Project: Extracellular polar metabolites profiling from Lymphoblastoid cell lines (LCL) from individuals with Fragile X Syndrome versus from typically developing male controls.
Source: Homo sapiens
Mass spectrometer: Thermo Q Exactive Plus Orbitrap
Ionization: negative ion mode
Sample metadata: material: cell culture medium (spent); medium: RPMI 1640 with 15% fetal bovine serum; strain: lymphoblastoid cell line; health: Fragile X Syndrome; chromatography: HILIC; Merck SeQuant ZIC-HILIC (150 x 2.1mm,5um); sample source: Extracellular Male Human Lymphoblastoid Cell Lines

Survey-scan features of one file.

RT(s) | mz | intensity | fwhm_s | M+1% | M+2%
459 | 182.929 | 1.0e5 | 10 | - | -
459 | 189.861 | 7.8e4 | 16 | - | -
459 | 144.991 | 7.5e4 | 17 | - | -
459 | 345.926 | 7.5e4 | 9 | - | -
459 | 244.067 | 7.1e4 | 9 | - | -
459 | 284.126 | 5.8e4 | 16 | - | -
459 | 259.119 | 5.8e4 | 14 | - | -
459 | 308.952 | 5.1e4 | 16 | - | -
459 | 313.041 | 5.1e4 | 13 | - | -
459 | 223.028 | 5.0e4 | 10 | - | -
459 | 302.953 | 4.8e4 | 14 | - | -
459 | 234.798 | 8.9e4 | 6 | - | -
459 | 263.088 | 6.1e4 | 6 | - | -
461 | 275.054 | 4.6e5 | 17 | 7 | 38
461 | 169.834 | 2.4e5 | 10 | - | -
461 | 171.831 | 2.0e5 | 23 | - | -
461 | 346.930 | 1.8e5 | 12 | - | -
461 | 239.077 | 8.8e4 | 19 | - | -
461 | 74.992 | 8.1e4 | 7 | - | -
461 | 338.912 | 7.4e4 | 6 | - | -
461 | 223.073 | 7.1e4 | 8 | - | -
461 | 232.798 | 6.9e4 | 7 | - | -
461 | 134.906 | 6.7e4 | 7 | - | -
461 | 172.829 | 6.3e4 | 7 | - | -
461 | 341.913 | 6.2e4 | 6 | - | -
461 | 260.114 | 6.0e4 | 7 | - | -
461 | 247.047 | 4.3e4 | 10 | - | -
461 | 146.024 | 4.3e4 | 7 | - | -
461 | 342.912 | 1.1e5 | 6 | - | -
461 | 340.912 | 8.0e4 | 5 | - | -
461 | 339.913 | 6.3e4 | 6 | - | -
462 | 195.810 | 3.4e5 | 34 | - | -
462 | 204.800 | 2.2e5 | 12 | - | -
462 | 154.868 | 2.2e5 | 9 | - | -
462 | 232.801 | 1.5e5 | 6 | - | -
462 | 157.862 | 1.4e5 | 7 | - | -
462 | 228.803 | 1.3e5 | 7 | - | -
462 | 134.901 | 1.2e5 | 6 | - | -
462 | 152.871 | 1.1e5 | 14 | - | -
462 | 233.799 | 1.0e5 | 6 | - | -
